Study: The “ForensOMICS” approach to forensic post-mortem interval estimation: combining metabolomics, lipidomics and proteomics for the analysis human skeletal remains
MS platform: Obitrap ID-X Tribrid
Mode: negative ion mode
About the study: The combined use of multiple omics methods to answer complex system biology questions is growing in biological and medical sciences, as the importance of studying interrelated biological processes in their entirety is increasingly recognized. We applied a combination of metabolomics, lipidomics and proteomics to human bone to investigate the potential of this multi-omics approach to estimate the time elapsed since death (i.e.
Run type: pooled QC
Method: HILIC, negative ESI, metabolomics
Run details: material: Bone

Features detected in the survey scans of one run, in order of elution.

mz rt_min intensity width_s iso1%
684.337 0.59 4.6e4 33 -
421.297 1.45 1.4e5 7 20
684.423 1.45 5.1e4 7 49
416.282 1.47 2.3e5 7 22
511.174 1.47 8.5e4 7 34
421.278 1.47 5.0e4 5 16
438.287 1.47 4.7e4 9 -
406.269 1.47 4.4e4 8 -
691.534 1.48 2.5e5 5 50
616.350 1.48 2.1e5 7 48
368.081 1.48 2.0e5 8 23
403.286 1.48 1.8e5 6 25
379.278 1.48 1.4e5 7 -
763.573 1.48 1.2e5 7 54
805.620 1.48 1.1e5 7 53
569.334 1.48 9.7e4 7 60
527.287 1.48 6.1e4 5 26
759.521 1.51 2.0e5 3 49
637.321 1.51 1.4e5 3 36
798.423 1.51 1.3e5 3 -
579.161 1.51 1.1e5 2 42
873.607 1.51 1.0e5 3 60
489.265 1.51 9.0e4 2 -
595.274 1.51 8.4e4 2 26
840.470 1.51 7.3e4 3 -
414.118 1.51 4.5e4 3 -
668.360 1.51 4.5e4 8 -
473.253 1.52 2.2e5 4 28
561.345 1.52 1.4e5 9 32
370.074 1.52 1.2e5 2 -
487.305 1.52 7.8e4 8 -
752.410 1.52 5.4e4 2 -
384.933 1.55 1.4e5 4 -
632.202 1.55 4.6e4 5 -
362.939 1.56 6.8e4 4 -
386.968 1.57 1.0e5 6 -
439.282 1.57 9.0e4 4 -
1077.499 1.58 4.7e4 4 -
364.966 1.59 6.9e4 6 -
517.240 1.59 4.4e4 3 -
377.095 1.60 1.3e5 6 -
699.318 1.60 6.6e4 5 -
539.136 1.61 6.1e4 4 -
711.217 1.61 6.1e4 6 -
617.152 1.61 5.3e4 4 -
925.441 1.62 9.0e4 6 -
355.111 1.62 8.2e4 5 -
613.298 1.62 7.2e4 4 -
426.964 1.62 6.6e4 5 -
764.356 1.62 6.4e4 5 -
357.115 1.62 6.4e4 3 -
889.409 1.62 5.1e4 3 -
784.363 1.62 4.4e4 5 -
476.960 1.63 2.4e5 3 -
549.165 1.63 2.2e5 6 25
759.521 1.63 1.6e5 4 -
404.103 1.63 1.3e5 7 -
798.424 1.63 1.2e5 4 57
831.561 1.63 1.1e5 5 58
533.170 1.63 1.0e5 5 -
751.408 1.63 8.9e4 6 -
710.312 1.63 8.9e4 4 -
694.535 1.63 8.8e4 6 -
383.130 1.63 7.0e4 3 -
473.199 1.63 6.8e4 7 -
793.382 1.63 5.8e4 4 -
382.171 1.63 5.7e4 9 -
580.272 1.63 5.7e4 10 -
608.263 1.63 5.7e4 4 -
407.052 1.63 5.5e4 5 -
385.158 1.63 5.4e4 4 -
835.393 1.63 5.4e4 4 -
752.359 1.63 5.3e4 4 -
375.126 1.63 5.3e4 3 -
610.245 1.63 5.1e4 3 -
612.260 1.63 4.9e4 4 -
372.162 1.63 4.9e4 6 -
684.337 1.64 2.0e5 5 51
518.300 1.64 1.7e5 4 29
498.942 1.64 1.1e5 2 -
638.239 1.64 6.9e4 3 -
385.096 1.64 6.3e4 3 -
791.370 1.64 5.9e4 4 -
453.173 1.64 5.0e4 7 -
495.183 1.64 4.5e4 4 -
608.302 1.64 4.4e4 7 -
413.177 1.64 4.3e4 3 -
357.053 1.65 2.5e5 3 -
569.338 1.65 2.1e5 4 43
456.170 1.65 2.0e5 4 -
526.957 1.65 1.9e5 4 -
593.255 1.65 1.5e5 6 39
553.222 1.65 1.3e5 4 -
437.177 1.65 1.3e5 4 -
604.221 1.65 1.2e5 3 -
411.111 1.65 1.2e5 4 -
499.326 1.65 1.2e5 7 -
479.188 1.65 1.0e5 5 -
539.207 1.65 9.5e4 5 -
695.242 1.65 9.1e4 3 -
479.225 1.65 8.2e4 8 -
529.224 1.65 7.7e4 3 -
499.214 1.65 7.2e4 3 -
607.233 1.65 6.7e4 5 -
412.182 1.65 6.7e4 8 -
524.160 1.65 6.5e4 2 -
397.132 1.65 6.3e4 4 -
624.259 1.65 5.7e4 4 -
547.249 1.65 5.2e4 4 -
861.407 1.65 4.7e4 8 -
482.185 1.66 2.5e5 4 19
467.224 1.66 2.3e5 4 -
581.216 1.66 2.3e5 4 -
423.162 1.66 2.2e5 3 -
455.347 1.66 2.1e5 4 25
496.200 1.66 2.1e5 4 31
457.153 1.66 2.0e5 3 -
465.208 1.66 1.9e5 4 -
612.298 1.66 1.8e5 5 -
484.164 1.66 1.8e5 4 -
524.195 1.66 1.7e5 4 41
511.250 1.66 1.7e5 4 -
481.204 1.66 1.7e5 4 -
470.185 1.66 1.7e5 4 31
483.169 1.66 1.5e5 3 -
555.238 1.66 1.5e5 3 -
463.193 1.66 1.5e5 2 -
640.291 1.66 1.4e5 3 -
526.174 1.66 1.4e5 4 -
583.230 1.66 1.4e5 5 -
611.227 1.66 1.4e5 2 -
483.219 1.66 1.4e5 4 -
548.939 1.66 1.3e5 2 -
425.127 1.66 1.3e5 3 -
498.180 1.66 1.3e5 3 -
513.229 1.66 1.2e5 3 -
493.240 1.66 1.2e5 6 -
496.164 1.66 1.2e5 3 -
554.205 1.66 1.2e5 3 -
541.223 1.66 1.2e5 4 -
569.217 1.66 1.2e5 4 -
365.208 1.66 1.2e5 3 -
567.238 1.66 1.2e5 5 -
383.116 1.66 1.1e5 4 -
538.211 1.66 1.1e5 4 -
509.235 1.66 1.1e5 7 -
399.111 1.66 1.0e5 3 -
482.148 1.66 1.0e5 4 -
668.286 1.66 9.9e4 3 -
609.249 1.66 9.9e4 4 -
539.245 1.66 9.8e4 8 -
638.274 1.66 9.8e4 5 -
359.206 1.66 9.4e4 7 -
625.243 1.66 9.3e4 4 -
511.214 1.66 9.3e4 6 -
415.232 1.66 8.9e4 6 -
467.137 1.66 8.8e4 2 -
485.236 1.66 8.7e4 8 -
595.232 1.66 8.5e4 3 -
371.242 1.66 8.4e4 5 -
514.175 1.66 8.2e4 2 -
579.238 1.66 8.1e4 3 -
468.169 1.66 8.0e4 4 -
415.143 1.66 8.0e4 3 -
358.085 1.66 7.8e4 2 -
709.357 1.66 7.6e4 9 -
598.282 1.66 7.6e4 7 -
365.195 1.66 7.6e4 7 -
377.198 1.66 7.5e4 5 -
357.101 1.66 7.5e4 4 -
595.273 1.66 7.5e4 5 -
667.340 1.66 7.5e4 7 -
465.246 1.66 7.4e4 7 -
540.278 1.66 7.4e4 4 -
535.211 1.66 7.4e4 5 -
736.362 1.66 7.3e4 7 -
611.265 1.66 7.2e4 4 -
431.139 1.66 7.1e4 4 -
485.148 1.66 6.7e4 5 -
640.255 1.66 6.4e4 4 -
552.277 1.66 6.1e4 4 -
568.273 1.66 5.8e4 5 -
666.268 1.66 5.6e4 3 -
581.255 1.66 5.5e4 5 -
480.169 1.66 5.2e4 2 -
383.205 1.66 4.8e4 7 -
665.290 1.66 4.7e4 4 -
986.460 1.66 4.6e4 4 -
512.195 1.67 2.2e5 4 -
423.198 1.67 1.9e5 3 -
469.153 1.67 1.9e5 4 -
425.214 1.67 1.9e5 4 -
453.158 1.67 1.8e5 4 -
526.209 1.67 1.7e5 5 45
439.142 1.67 1.5e5 4 -
370.085 1.67 1.4e5 3 -
411.148 1.67 1.4e5 4 -
354.090 1.67 1.4e5 2 -
427.230 1.67 1.3e5 4 -
469.240 1.67 1.3e5 8 -
